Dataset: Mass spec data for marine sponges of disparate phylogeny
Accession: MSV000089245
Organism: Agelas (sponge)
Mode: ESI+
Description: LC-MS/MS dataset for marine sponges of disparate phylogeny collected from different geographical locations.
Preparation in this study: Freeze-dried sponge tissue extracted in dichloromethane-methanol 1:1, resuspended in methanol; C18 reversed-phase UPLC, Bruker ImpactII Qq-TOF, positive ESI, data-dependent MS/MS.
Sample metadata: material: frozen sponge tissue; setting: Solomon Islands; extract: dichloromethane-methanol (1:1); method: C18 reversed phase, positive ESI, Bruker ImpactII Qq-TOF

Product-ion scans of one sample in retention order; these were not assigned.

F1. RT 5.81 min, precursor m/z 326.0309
peak(143.9424, 11)
peak(145.9405, 11)
peak(160.0851, 3)
peak(171.9371, 100)
peak(172.0724, 4)
peak(172.9403, 6)
peak(173.0785, 3)
peak(173.9350, 100)
peak(174.9383, 5)
peak(185.0798, 3)
peak(187.0952, 4)
peak(188.9636, 3)
peak(190.9618, 4)
peak(215.0924, 3)
peak(227.1008, 4)
peak(229.1166, 5)
peak(231.0958, 3)
peak(242.0884, 5)
peak(244.1044, 4)
peak(257.1118, 5)
peak(259.1264, 4)
peak(276.1542, 3)

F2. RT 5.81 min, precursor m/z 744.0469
peak(122.0698, 16)
peak(148.0849, 69)
peak(149.0877, 7)
peak(160.0847, 21)
peak(165.1110, 6)
peak(177.1111, 61)
peak(178.1140, 6)
peak(207.0521, 97)
peak(208.0542, 6)
peak(229.1168, 8)
peak(241.1169, 8)
peak(245.0678, 11)
peak(258.1431, 5)
peak(348.0415, 9)
peak(350.0396, 9)
peak(366.1304, 5)
peak(383.1573, 6)
peak(400.1837, 6)
peak(571.1149, 7)
peak(573.1123, 9)
peak(742.0450, 48)
peak(744.0430, 100)

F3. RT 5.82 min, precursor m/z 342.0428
peak(96.0545, 5)
peak(98.0700, 5)
peak(114.0646, 7)
peak(122.0695, 7)
peak(143.9423, 9)
peak(145.9402, 10)
peak(148.0850, 8)
peak(171.9368, 100)
peak(172.9401, 5)
peak(173.9347, 99)
peak(174.9379, 5)
peak(177.1112, 6)
peak(188.9632, 6)
peak(190.9615, 6)
peak(199.0952, 8)
peak(215.0400, 3)
peak(229.1163, 7)
peak(241.1167, 13)
peak(310.0177, 4)
peak(325.0313, 11)
peak(326.0302, 24)
peak(327.0294, 13)

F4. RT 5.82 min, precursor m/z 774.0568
peak(175.0955, 48)
peak(207.0522, 100)
peak(239.1011, 10)
peak(305.0673, 11)
peak(322.0939, 20)
peak(346.0262, 20)
peak(348.0249, 19)
peak(352.1151, 16)
peak(364.1151, 73)
peak(365.1177, 14)
peak(381.1414, 39)
peak(552.0724, 41)
peak(554.0707, 44)
peak(555.0735, 10)
peak(740.0292, 42)
peak(741.0322, 12)
peak(742.0272, 85)
peak(743.0297, 25)
peak(744.0261, 44)
peak(745.0302, 10)
peak(772.0547, 17)
peak(774.0526, 44)

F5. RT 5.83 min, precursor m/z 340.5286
peak(96.0544, 4)
peak(98.0702, 4)
peak(114.0648, 6)
peak(122.0696, 6)
peak(143.9424, 9)
peak(145.9402, 9)
peak(148.0850, 7)
peak(171.9369, 100)
peak(172.9402, 5)
peak(173.9349, 87)
peak(174.9380, 4)
peak(177.1112, 5)
peak(188.9636, 6)
peak(190.9614, 5)
peak(199.0954, 7)
peak(215.0403, 3)
peak(229.1164, 6)
peak(241.1169, 11)
peak(310.0180, 4)
peak(325.0316, 11)
peak(326.0305, 22)
peak(327.0298, 11)

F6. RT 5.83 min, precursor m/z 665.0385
peak(213.0853, 13)
peak(215.0905, 18)
peak(225.0858, 16)
peak(230.0892, 8)
peak(242.0879, 20)
peak(242.1117, 40)
peak(243.0948, 10)
peak(245.1116, 27)
peak(257.1115, 100)
peak(258.1138, 13)
peak(259.1154, 7)
peak(269.1117, 6)
peak(274.1381, 35)
peak(286.1375, 10)
peak(413.0424, 9)
peak(415.0409, 10)
peak(445.0694, 25)
peak(446.0721, 6)
peak(447.0675, 21)
peak(457.0694, 6)
peak(663.0365, 32)
peak(665.0349, 67)

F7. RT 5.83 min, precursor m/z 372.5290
peak(96.0544, 4)
peak(98.0703, 5)
peak(112.0492, 5)
peak(122.0693, 6)
peak(143.9426, 6)
peak(145.9399, 7)
peak(148.0849, 8)
peak(171.9371, 95)
peak(172.9406, 4)
peak(173.9350, 100)
peak(174.9380, 5)
peak(177.1112, 4)
peak(190.9629, 2)
peak(193.0823, 3)
peak(207.0519, 13)
peak(229.1170, 5)
peak(251.8448, 3)
peak(285.0674, 3)
peak(286.0625, 6)
peak(287.0599, 4)
peak(299.0528, 5)
peak(300.0502, 4)

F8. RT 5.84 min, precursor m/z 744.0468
peak(96.0536, 6)
peak(122.0686, 18)
peak(148.0838, 69)
peak(149.0867, 6)
peak(160.0835, 20)
peak(165.1101, 5)
peak(177.1098, 61)
peak(178.1124, 6)
peak(207.0504, 100)
peak(208.0524, 7)
peak(229.1151, 6)
peak(241.1153, 7)
peak(245.0658, 12)
peak(348.0393, 11)
peak(350.0373, 10)
peak(366.1279, 6)
peak(383.1545, 6)
peak(400.1804, 7)
peak(571.1100, 9)
peak(573.1080, 9)
peak(742.0383, 44)
peak(744.0364, 94)

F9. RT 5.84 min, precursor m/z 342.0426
peak(96.0537, 4)
peak(98.0692, 5)
peak(114.0638, 6)
peak(122.0686, 6)
peak(143.9411, 9)
peak(145.9391, 9)
peak(148.0836, 7)
peak(171.9354, 100)
peak(172.9386, 6)
peak(173.9333, 95)
peak(174.9364, 5)
peak(177.1096, 6)
peak(188.9618, 6)
peak(190.9596, 6)
peak(199.0937, 7)
peak(202.0569, 3)
peak(229.1148, 6)
peak(241.1147, 11)
peak(310.0150, 3)
peak(325.0284, 10)
peak(326.0274, 22)
peak(327.0264, 11)

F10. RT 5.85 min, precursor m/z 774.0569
peak(175.0941, 51)
peak(207.0502, 100)
peak(305.0644, 12)
peak(322.0904, 22)
peak(346.0230, 20)
peak(348.0216, 19)
peak(352.1119, 18)
peak(364.1118, 82)
peak(365.1139, 13)
peak(381.1383, 42)
peak(552.0673, 44)
peak(553.0695, 11)
peak(554.0659, 45)
peak(555.0674, 10)
peak(740.0226, 48)
peak(741.0248, 14)
peak(742.0214, 90)
peak(743.0237, 28)
peak(744.0200, 50)
peak(745.0227, 13)
peak(772.0478, 17)
peak(774.0460, 44)

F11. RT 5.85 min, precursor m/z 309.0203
peak(96.0537, 4)
peak(98.0691, 3)
peak(122.0685, 5)
peak(134.0682, 3)
peak(136.0839, 4)
peak(143.9410, 11)
peak(145.9389, 7)
peak(148.0835, 26)
peak(160.0835, 4)
peak(171.9352, 100)
peak(172.0830, 3)
peak(172.9385, 5)
peak(173.9332, 63)
peak(174.9363, 3)
peak(189.1094, 5)
peak(201.1092, 5)
peak(214.1039, 2)
peak(231.1302, 5)
peak(243.1301, 3)
peak(260.1564, 4)
peak(277.1830, 4)
peak(303.1613, 10)

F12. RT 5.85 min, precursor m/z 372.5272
peak(96.0537, 7)
peak(98.0689, 5)
peak(112.0483, 4)
peak(122.0683, 6)
peak(134.0691, 3)
peak(143.9415, 6)
peak(145.9391, 8)
peak(148.0837, 7)
peak(160.0825, 3)
peak(165.1103, 4)
peak(171.9354, 94)
peak(172.9385, 7)
peak(173.9334, 100)
peak(174.9367, 6)
peak(177.1102, 5)
peak(207.0502, 12)
peak(229.1147, 5)
peak(251.8419, 4)
peak(286.0594, 6)
peak(287.0566, 6)
peak(299.0483, 4)
peak(300.0459, 5)
